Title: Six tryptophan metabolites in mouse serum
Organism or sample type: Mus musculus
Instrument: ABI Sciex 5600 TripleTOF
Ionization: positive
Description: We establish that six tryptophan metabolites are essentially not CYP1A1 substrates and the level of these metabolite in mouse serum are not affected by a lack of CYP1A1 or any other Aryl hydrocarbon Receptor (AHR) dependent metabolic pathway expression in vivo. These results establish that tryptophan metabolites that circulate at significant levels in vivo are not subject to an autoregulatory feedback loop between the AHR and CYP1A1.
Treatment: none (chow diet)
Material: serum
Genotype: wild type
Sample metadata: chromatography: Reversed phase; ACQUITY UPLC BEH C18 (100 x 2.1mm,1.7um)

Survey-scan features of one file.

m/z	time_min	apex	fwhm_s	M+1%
864.5530	15.50	1.9e3	49	-
419.7377	15.50	1.8e3	26	37
808.5127	15.50	1.8e3	41	57
902.4582	15.50	1.5e3	39	-
430.7432	15.50	1.3e3	70	-
676.9586	15.50	9.5e2	21	-
794.0308	15.50	8.2e2	23	-
381.3486	15.50	5.7e2	16	-
124.0868	15.50	5.3e2	21	-
353.2975	15.54	1.9e3	44	-
798.5518	15.54	1.8e3	26	-
850.5444	15.54	1.7e3	16	-
502.3259	15.54	1.6e3	21	-
820.5188	15.54	1.5e3	18	-
680.4309	15.54	1.4e3	26	-
816.5544	15.54	1.3e3	26	-
581.9019	15.54	1.2e3	10	-
765.6172	15.54	1.2e3	21	-
866.5734	15.54	1.1e3	21	-
441.2092	15.54	1.1e3	31	-
603.9107	15.54	1.0e3	26	-
630.4086	15.54	9.6e2	23	-
803.9984	15.54	8.7e2	28	-
350.2925	15.54	8.2e2	23	-
526.3104	15.54	8.1e2	18	-
400.7625	15.54	7.9e2	31	-
733.5857	15.58	1.6e3	23	-
677.4558	15.58	1.4e3	16	-
773.5444	15.58	1.3e3	18	-
701.4512	15.58	1.2e3	31	-
904.5481	15.58	1.1e3	26	-
837.5402	15.58	5.7e2	16	-
822.5391	15.63	1.9e3	28	-
813.5343	15.63	1.7e3	18	-
532.3513	15.67	1.4e3	26	-
431.7446	15.67	1.1e3	23	-
309.1293	15.67	1.0e3	34	-
476.3107	15.67	7.9e2	16	-
776.5164	15.67	7.9e2	13	-
577.5177	15.67	7.3e2	13	-
879.5360	15.67	7.0e2	52	-
707.5920	15.71	7.7e2	10	-
594.7904	15.80	1.3e3	10	-
464.3099	15.84	2.2e3	10	-
810.5152	15.84	1.2e3	21	-
553.1339	15.84	8.6e2	10	-
310.1610	15.89	2.2e3	10	-
312.3259	15.93	2.1e3	16	-
693.4239	15.93	1.9e3	10	-
820.5279	15.93	1.7e3	13	-
571.2871	15.93	1.6e3	18	-
391.2832	15.93	1.3e3	18	-
767.5592	15.93	8.1e2	23	-
430.3744	15.97	2.0e3	47	-
600.3990	15.97	1.9e3	16	-
431.3834	15.97	1.6e3	39	-
353.7999	15.97	1.3e3	10	-
83.9964	15.97	1.1e3	256	-
584.3774	15.97	8.8e2	36	-
760.4821	15.97	8.4e2	39	-
816.5568	15.97	7.8e2	16	-
717.5828	16.02	2.2e3	31	54
393.7549	16.02	1.9e3	16	-
502.3256	16.02	1.8e3	21	-
878.5298	16.02	1.5e3	28	-
570.2805	16.02	1.3e3	31	-
546.2787	16.02	1.2e3	31	-
719.4655	16.02	9.1e2	47	-
577.5150	16.02	8.6e2	34	-
343.7850	16.02	8.5e2	21	-
418.7395	16.02	8.4e2	18	-
373.2434	16.02	6.9e2	21	-
410.2530	16.02	6.7e2	18	-
488.4805	16.02	6.4e2	28	-
345.2815	16.02	5.8e2	23	-
710.4645	16.02	5.7e2	23	-
359.1490	16.06	1.9e3	13	-
383.3286	16.06	1.8e3	16	-
367.3339	16.06	1.5e3	36	-
629.4025	16.06	1.2e3	23	-
431.7452	16.15	1.1e3	21	-
740.5568	16.15	5.9e2	21	-
311.2931	16.19	2.0e3	26	25
792.5436	16.19	1.0e3	13	-
886.5371	16.19	9.8e2	21	-
293.2834	16.19	8.2e2	23	-
451.3765	16.19	7.7e2	18	-
607.4106	16.19	7.7e2	13	-
866.5695	16.19	7.5e2	16	-
613.3935	16.19	6.1e2	28	-
432.3887	16.19	6.1e2	18	-
699.4512	16.19	6.0e2	10	-
583.3259	16.19	6.0e2	34	-
679.4540	16.19	6.0e2	23	-
670.4358	16.19	5.9e2	28	-
800.5703	16.19	5.2e2	10	-
507.3589	16.19	3.9e2	23	-
337.2789	16.23	1.8e3	31	-
878.5408	16.23	7.2e2	23	-
663.4391	16.23	7.1e2	34	-
